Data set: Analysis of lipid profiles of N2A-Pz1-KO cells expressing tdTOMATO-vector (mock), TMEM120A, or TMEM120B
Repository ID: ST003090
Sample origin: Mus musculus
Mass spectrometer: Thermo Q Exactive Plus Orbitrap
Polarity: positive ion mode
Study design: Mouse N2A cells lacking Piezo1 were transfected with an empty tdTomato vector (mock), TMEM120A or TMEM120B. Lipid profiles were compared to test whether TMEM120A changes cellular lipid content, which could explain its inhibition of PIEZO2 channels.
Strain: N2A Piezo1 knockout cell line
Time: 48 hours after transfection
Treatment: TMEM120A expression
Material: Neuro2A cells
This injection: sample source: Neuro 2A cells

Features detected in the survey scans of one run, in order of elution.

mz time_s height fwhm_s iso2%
665.6439 936 4.7e5 11 12
621.6173 936 4.5e5 12 12
661.6099 936 3.4e5 13 -
771.6465 936 4.2e5 13 -
750.6961 936 3.7e5 12 -
729.6355 936 2.4e5 13 -
843.7109 936 2.1e5 14 -
647.6328 936 1.2e5 13 -
822.7114 936 9.6e4 11 -
738.6598 937 3.2e5 11 -
528.5348 937 2.4e5 11 -
980.8034 937 1.6e5 18 -
397.3672 937 1.1e5 13 -
764.6025 937 2.1e5 13 -
826.7481 937 1.3e5 17 -
603.5318 938 4.4e5 11 -
972.7699 938 4.3e5 14 18
772.6498 938 2.3e5 12 -
658.5975 938 2.1e5 12 -
730.6388 938 1.4e5 11 -
648.5923 938 9.9e4 15 -
554.5502 938 5.5e5 11 -
868.7225 938 2.6e5 14 -
687.6259 938 1.6e5 13 -
800.7331 939 2.1e5 16 -
581.5499 940 4.9e5 11 -
815.6636 940 2.5e5 11 -
658.6611 940 1.4e5 11 -
884.7392 940 1.0e5 14 -
840.6854 940 5.9e5 11 -
341.3046 940 3.8e5 13 -
555.5536 940 2.0e5 11 -
764.6753 940 1.6e5 12 -
924.8218 940 1.2e5 14 -
708.6856 940 1.1e5 12 -
998.7855 940 1.1e5 12 -
882.7746 940 8.3e4 5 -
859.6992 940 8.1e4 10 -
795.6278 941 7.4e5 11 -
383.3303 941 1.5e5 29 -
894.7384 941 1.0e5 15 -
817.6094 942 7.1e5 11 18
854.7436 942 6.1e5 12 -
841.6889 942 3.6e5 11 -
828.6489 942 2.9e5 12 -
712.6805 942 2.0e5 12 -
968.8032 942 7.4e4 25 -
882.7339 942 4.8e5 17 -
938.8373 942 1.3e5 10 -
631.6358 942 1.3e5 10 -
726.6620 942 7.9e4 16 -
520.5084 943 6.2e5 13 -
580.5658 943 2.3e5 13 -
607.5655 943 8.9e4 11 -
738.6961 943 8.3e4 14 -
826.6700 943 7.3e4 11 -
856.7522 943 9.3e4 12 -
914.7928 943 8.3e4 18 -
880.7591 944 5.5e5 11 -
854.8156 944 9.1e4 16 -
870.7741 944 8.4e4 16 -
885.7144 944 7.5e4 12 -
760.7534 944 1.0e5 11 -
790.6908 944 8.1e4 14 -
897.8294 945 1.2e5 13 -
752.6759 945 1.1e5 14 -
840.7631 945 7.4e4 9 -
629.5473 945 1.1e5 11 -
950.8374 945 1.0e5 12 -
650.6076 946 1.3e5 12 -
855.7823 946 9.3e4 19 -
768.7076 946 8.1e4 5 -
525.5238 946 7.5e4 11 -
542.5503 946 4.8e5 11 -
829.7672 946 1.3e5 18 -
922.8422 947 1.4e5 12 -
964.8527 947 9.4e4 11 -
812.7324 947 5.0e5 11 15
854.7788 947 1.6e5 17 -
906.7748 947 1.3e5 13 -
612.5912 947 1.0e5 11 -
741.6788 948 6.1e5 11 -
762.5866 948 3.0e5 10 -
543.5537 948 1.9e5 10 -
745.6307 948 1.1e5 11 -
754.7280 948 8.5e4 10 -
896.8263 948 1.9e5 12 -
691.6592 948 1.8e5 9 -
961.8760 948 8.9e4 11 -
568.5657 949 3.8e5 11 -
731.6515 949 2.6e5 11 -
668.6627 949 2.6e5 11 -
828.7641 949 2.4e5 18 -
931.7905 949 1.7e5 17 -
824.7691 949 1.3e5 15 -
978.7850 949 1.1e5 19 -
947.8609 949 1.0e5 9 -
923.8456 949 9.2e4 12 -
778.6908 949 9.0e4 13 -
838.7484 950 3.9e5 12 -
905.8136 950 1.9e5 11 20
742.6821 950 1.8e5 10 -
1001.8043 950 1.5e5 16 -
876.7760 950 1.5e5 12 -
810.7537 950 1.3e5 11 -
650.6532 950 8.4e4 11 -
524.5398 950 1.2e5 11 -
872.7443 951 2.0e5 12 -
732.6547 951 1.3e5 12 -
836.7689 951 1.1e5 11 -
690.6444 951 8.8e4 11 -
948.8618 951 7.8e4 14 -
667.6591 951 5.7e5 12 -
1000.8011 951 2.3e5 16 -
757.6671 951 1.2e5 11 -
594.5810 951 9.4e4 13 -
1009.8375 952 1.3e5 18 -
825.7726 952 8.0e4 16 -
550.5555 952 2.8e5 12 -
649.6483 952 2.1e5 12 -
689.6411 952 1.8e5 14 -
778.7273 952 1.4e5 13 -
875.6938 952 1.2e5 12 -
850.7848 952 1.2e5 14 -
693.6753 952 1.2e5 11 -
1004.8013 952 1.1e5 22 -
686.6918 952 7.7e4 10 -
669.6660 952 7.4e4 10 -
754.7177 953 7.6e4 11 -
864.7642 953 7.5e4 13 -
684.6856 954 7.1e5 10 -
710.7011 954 3.0e5 11 -
779.7303 954 7.9e4 10 -
896.7536 955 7.4e5 16 -
1055.5880 955 2.4e5 11 -
1155.5814 955 1.1e5 10 -
754.6913 955 1.6e5 12 -
586.6036 955 8.5e4 10 -
798.6763 955 8.1e4 9 -
584.5969 956 7.6e5 11 -
1008.8344 956 1.8e5 21 -
563.5277 956 1.6e5 10 -
959.7931 956 1.4e5 15 -
829.7310 956 1.1e5 13 -
409.3823 956 7.8e4 11 -
797.6616 956 7.4e4 12 -
409.2367 957 1.0e5 126 -
788.7842 957 8.5e4 9 -
548.5396 957 7.7e4 15 -
632.5661 957 7.4e4 12 -
922.7694 957 3.0e5 14 -
828.7278 957 2.0e5 14 -
562.5242 958 7.1e5 11 -
585.6004 958 3.7e5 10 -
958.7901 958 2.3e5 15 -
736.5868 958 1.6e5 11 -
565.5546 958 6.5e5 11 -
896.7893 958 3.3e5 13 -
371.2040 958 1.1e5 132 -
610.6127 959 4.1e5 10 -
861.7508 959 1.0e5 12 -
780.7065 959 2.5e5 12 -
631.5626 959 1.8e5 11 -
908.7905 959 1.6e5 11 -
591.5702 959 9.7e4 11 -
609.5817 960 1.6e5 11 -
737.5899 960 9.5e4 11 -
884.7546 960 9.5e4 12 -
856.7953 960 4.8e5 13 19
818.7222 960 3.1e5 13 -
652.6230 960 1.9e5 11 -
636.6280 960 9.9e4 13 -
564.5709 960 8.0e4 11 -
882.8108 961 4.1e5 12 -
613.5519 961 2.0e5 10 -
713.5899 961 9.8e4 12 -
887.7663 961 8.7e4 11 -
986.8418 962 1.3e5 19 -
840.7642 963 3.8e5 12 19
712.5866 963 1.9e5 11 -
924.8573 963 1.2e5 11 -
806.7222 964 2.1e5 13 -
797.7417 964 1.2e5 9 -
984.8342 964 7.4e5 19 -
908.8262 964 1.3e5 13 -
1028.8322 964 1.0e5 15 -
948.7850 964 9.8e4 22 -
1006.8163 964 8.4e4 19 -
807.7255 965 1.2e5 13 -
863.6901 965 9.6e4 10 -
968.8476 965 8.0e4 13 -
1033.8361 965 7.3e4 22 -
985.8377 966 4.5e5 18 -
773.6621 966 3.1e5 11 17
754.7277 966 3.1e5 11 -
838.7848 966 2.9e5 11 19
1012.8608 966 2.1e5 38 -
553.5551 966 2.0e5 10 -
575.5368 966 1.7e5 10 -
885.6724 966 1.2e5 11 -
